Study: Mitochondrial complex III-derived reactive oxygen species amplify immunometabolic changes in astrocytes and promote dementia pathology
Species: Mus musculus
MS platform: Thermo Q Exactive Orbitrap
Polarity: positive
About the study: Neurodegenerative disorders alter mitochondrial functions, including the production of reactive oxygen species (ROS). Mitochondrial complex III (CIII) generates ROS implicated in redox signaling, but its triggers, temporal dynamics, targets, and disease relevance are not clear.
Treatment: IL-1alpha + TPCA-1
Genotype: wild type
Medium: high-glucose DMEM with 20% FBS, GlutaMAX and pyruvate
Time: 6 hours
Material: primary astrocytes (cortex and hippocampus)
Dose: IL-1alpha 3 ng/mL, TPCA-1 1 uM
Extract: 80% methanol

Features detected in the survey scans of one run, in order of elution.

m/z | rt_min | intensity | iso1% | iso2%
267.118 | 8.86 | 4.0e4 | - | -
428.055 | 8.86 | 3.2e4 | - | -
226.045 | 8.88 | 2.6e5 | - | -
466.116 | 8.88 | 1.6e5 | 39 | -
395.599 | 8.88 | 8.3e4 | 36 | -
301.016 | 8.88 | 8.3e4 | - | -
548.107 | 8.88 | 8.2e4 | - | -
123.040 | 8.88 | 6.7e4 | - | -
260.073 | 8.88 | 5.6e4 | - | -
426.150 | 8.88 | 5.2e4 | - | -
649.155 | 8.88 | 5.1e4 | - | -
527.127 | 8.88 | 5.0e4 | - | -
112.075 | 8.88 | 4.6e4 | - | -
308.046 | 8.88 | 4.4e4 | - | -
528.122 | 8.88 | 4.3e4 | - | -
389.058 | 8.88 | 4.2e4 | - | -
140.070 | 8.88 | 4.2e4 | - | -
147.044 | 8.90 | 4.0e5 | - | -
406.095 | 8.90 | 1.0e5 | - | -
324.092 | 8.90 | 9.4e4 | - | -
567.183 | 8.90 | 7.4e4 | - | -
308.063 | 8.90 | 7.2e4 | - | -
280.138 | 8.90 | 5.6e4 | - | -
405.072 | 8.90 | 4.1e4 | - | -
108.044 | 8.90 | 3.2e4 | - | -
685.132 | 8.90 | 3.2e4 | - | -
221.185 | 8.92 | 3.8e5 | - | -
270.202 | 8.92 | 2.3e5 | - | -
207.206 | 8.92 | 1.8e5 | - | -
647.177 | 8.92 | 1.4e5 | - | -
386.078 | 8.92 | 8.2e4 | - | -
184.073 | 8.92 | 7.8e4 | - | -
528.104 | 8.92 | 6.6e4 | - | -
107.049 | 8.92 | 4.4e4 | - | -
266.035 | 8.92 | 4.2e4 | - | -
293.576 | 8.92 | 3.6e4 | - | -
286.103 | 8.92 | 3.3e4 | - | -
264.071 | 8.94 | 2.1e5 | - | -
587.169 | 8.94 | 1.6e5 | 46 | 20
183.078 | 8.94 | 1.4e5 | - | -
564.176 | 8.94 | 1.1e5 | - | -
396.097 | 8.94 | 9.1e4 | 33 | -
768.229 | 8.94 | 7.4e4 | 58 | 45
147.117 | 8.94 | 7.2e4 | - | -
486.138 | 8.94 | 6.6e4 | 33 | -
116.143 | 8.94 | 5.6e4 | - | -
507.130 | 8.94 | 5.4e4 | - | -
137.059 | 8.94 | 5.2e4 | - | -
529.105 | 8.94 | 5.1e4 | - | -
266.068 | 8.94 | 4.4e4 | - | -
95.044 | 8.94 | 4.0e4 | - | -
255.146 | 8.94 | 3.8e4 | - | -
102.066 | 8.94 | 3.8e4 | - | -
198.097 | 8.94 | 3.5e4 | - | -
565.187 | 8.96 | 4.3e5 | 47 | -
223.107 | 8.96 | 3.3e5 | 16 | -
261.144 | 8.96 | 2.9e5 | - | -
395.098 | 8.96 | 1.2e5 | - | -
222.054 | 8.96 | 9.1e4 | - | -
307.062 | 8.98 | 2.4e5 | - | -
182.072 | 8.98 | 2.1e5 | - | -
164.067 | 8.98 | 1.9e5 | - | -
445.146 | 8.98 | 1.1e5 | 37 | -
648.179 | 8.98 | 8.7e4 | 41 | -
309.059 | 8.98 | 8.4e4 | - | -
164.070 | 8.98 | 8.2e4 | - | -
265.065 | 8.98 | 8.2e4 | - | -
121.065 | 8.98 | 6.7e4 | - | -
182.066 | 8.98 | 4.1e4 | - | -
227.076 | 8.98 | 3.4e4 | - | -
530.082 | 8.98 | 3.3e4 | - | -
277.051 | 8.98 | 3.1e4 | - | -
182.089 | 9.00 | 2.1e5 | - | -
118.065 | 9.00 | 2.0e5 | 12 | -
182.074 | 9.00 | 1.8e5 | - | -
526.124 | 9.00 | 1.2e5 | - | -
444.134 | 9.00 | 1.1e5 | - | -
391.101 | 9.00 | 6.7e4 | - | -
394.592 | 9.00 | 5.9e4 | - | -
138.091 | 9.00 | 4.5e4 | - | -
181.014 | 9.00 | 3.9e4 | - | -
407.051 | 9.00 | 3.9e4 | - | -
350.092 | 9.00 | 3.4e4 | - | -
293.071 | 9.00 | 3.3e4 | - | -
217.154 | 9.02 | 1.7e5 | - | -
482.090 | 9.02 | 1.4e5 | 24 | -
173.092 | 9.02 | 1.4e5 | - | -
144.102 | 9.02 | 1.2e5 | - | -
386.110 | 9.02 | 1.2e5 | - | -
250.050 | 9.02 | 1.0e5 | - | -
206.102 | 9.02 | 7.6e4 | - | -
383.103 | 9.02 | 7.6e4 | - | -
124.047 | 9.02 | 5.9e4 | - | -
104.135 | 9.02 | 5.8e4 | - | -
484.114 | 9.02 | 5.5e4 | - | -
266.109 | 9.02 | 5.2e4 | - | -
202.122 | 9.02 | 4.7e4 | - | -
530.101 | 9.02 | 3.4e4 | - | -
150.091 | 9.02 | 3.2e4 | - | -
91.054 | 9.02 | 3.1e4 | - | -
228.097 | 9.04 | 3.6e5 | 11 | -
144.048 | 9.04 | 2.9e5 | - | -
504.072 | 9.04 | 4.8e4 | - | -
295.128 | 9.04 | 4.8e4 | - | -
148.047 | 9.04 | 4.0e4 | - | -
214.055 | 9.04 | 3.1e4 | - | -
203.052 | 9.06 | 2.1e5 | - | -
390.036 | 9.06 | 6.4e4 | - | -
323.081 | 9.06 | 5.3e4 | - | -
122.081 | 9.08 | 3.3e5 | - | -
342.043 | 9.08 | 8.2e4 | - | -
244.094 | 9.08 | 5.7e4 | - | -
161.092 | 9.08 | 5.2e4 | - | -
465.093 | 9.08 | 4.3e4 | - | -
126.091 | 9.08 | 3.7e4 | - | -
134.060 | 9.08 | 3.5e4 | - | -
128.143 | 9.08 | 3.3e4 | - | -
326.069 | 9.08 | 3.2e4 | - | -
161.071 | 9.08 | 3.1e4 | - | -
113.046 | 9.08 | 3.1e4 | - | -
177.087 | 9.10 | 8.5e4 | - | -
124.076 | 9.10 | 5.9e4 | - | -
100.112 | 9.10 | 4.1e4 | - | -
84.057 | 9.10 | 3.9e4 | - | -
152.037 | 9.12 | 4.0e4 | - | -
165.058 | 9.15 | 6.1e4 | - | -
357.212 | 9.15 | 4.6e4 | - | -
206.087 | 9.15 | 3.4e4 | - | -
361.083 | 9.17 | 1.1e5 | - | -
348.038 | 9.17 | 7.0e4 | - | -
267.030 | 9.17 | 5.2e4 | - | -
350.018 | 9.17 | 3.1e4 | - | -
247.003 | 9.19 | 1.9e5 | 17 | 14
200.996 | 9.19 | 1.5e5 | - | -
167.055 | 9.19 | 1.4e5 | - | -
197.001 | 9.19 | 9.0e4 | - | -
263.028 | 9.19 | 8.3e4 | - | -
311.020 | 9.19 | 7.0e4 | 28 | 35
157.061 | 9.19 | 6.5e4 | - | -
306.028 | 9.19 | 6.1e4 | - | -
224.042 | 9.19 | 6.0e4 | - | -
207.028 | 9.19 | 5.3e4 | - | -
227.087 | 9.19 | 4.6e4 | - | -
171.089 | 9.19 | 3.1e4 | - | -
176.139 | 9.23 | 3.7e5 | 9 | -
118.082 | 9.23 | 5.2e4 | - | -
165.044 | 9.25 | 6.4e4 | - | -
283.070 | 9.25 | 4.2e4 | - | -
109.076 | 9.25 | 4.0e4 | - | -
132.065 | 9.30 | 1.5e5 | - | -
197.089 | 9.30 | 1.5e5 | - | -
241.041 | 9.30 | 4.0e4 | - | -
194.048 | 9.30 | 3.9e4 | - | -
282.068 | 9.32 | 2.8e5 | - | -
363.099 | 9.32 | 2.5e5 | 22 | 13
304.050 | 9.32 | 7.1e4 | - | -
347.067 | 9.32 | 3.4e4 | - | -
328.072 | 9.32 | 3.1e4 | - | -
344.058 | 9.32 | 3.1e4 | - | -
147.076 | 9.34 | 1.4e5 | - | -
203.015 | 9.34 | 8.0e4 | - | -
303.032 | 9.34 | 7.5e4 | - | -
387.134 | 9.36 | 1.9e5 | 24 | 16
210.100 | 9.36 | 1.7e5 | - | -
385.081 | 9.36 | 9.8e4 | 22 | 14
118.090 | 9.36 | 4.9e4 | - | -
165.058 | 9.36 | 4.7e4 | - | -
325.014 | 9.36 | 4.6e4 | - | -
195.122 | 9.36 | 3.2e4 | - | -
287.058 | 9.38 | 4.3e5 | 18 | 14
127.050 | 9.38 | 1.8e5 | - | -
309.041 | 9.38 | 1.3e5 | - | -
406.131 | 9.38 | 1.2e5 | 14 | -
369.061 | 9.38 | 5.4e4 | - | -
118.082 | 9.38 | 5.3e4 | - | -
284.065 | 9.38 | 3.6e4 | - | -
471.104 | 9.38 | 3.3e4 | - | -
409.103 | 9.38 | 3.2e4 | - | -
351.026 | 9.38 | 3.1e4 | - | -
409.116 | 9.38 | 3.1e4 | - | -
169.133 | 9.38 | 3.1e4 | - | -
493.073 | 9.38 | 3.1e4 | - | -
218.113 | 9.40 | 1.6e5 | 10 | -
349.047 | 9.40 | 3.7e4 | - | -
128.953 | 9.45 | 8.0e4 | - | -
369.049 | 9.45 | 4.1e4 | - | -
429.070 | 9.45 | 3.6e4 | - | -
150.112 | 9.45 | 3.3e4 | - | -
457.111 | 9.47 | 6.4e4 | - | -
142.948 | 9.47 | 5.1e4 | - | -
237.196 | 9.47 | 4.2e4 | - | -
240.095 | 9.49 | 4.3e4 | - | -
177.087 | 9.49 | 3.2e4 | - | -
106.086 | 9.51 | 2.8e5 | - | -
243.983 | 9.51 | 4.4e4 | - | -
120.090 | 9.51 | 3.2e4 | - | -
276.144 | 9.56 | 8.6e4 | - | -
247.140 | 9.58 | 2.0e5 | - | -
129.066 | 9.58 | 9.7e4 | - | -
225.021 | 9.58 | 8.1e4 | - | -
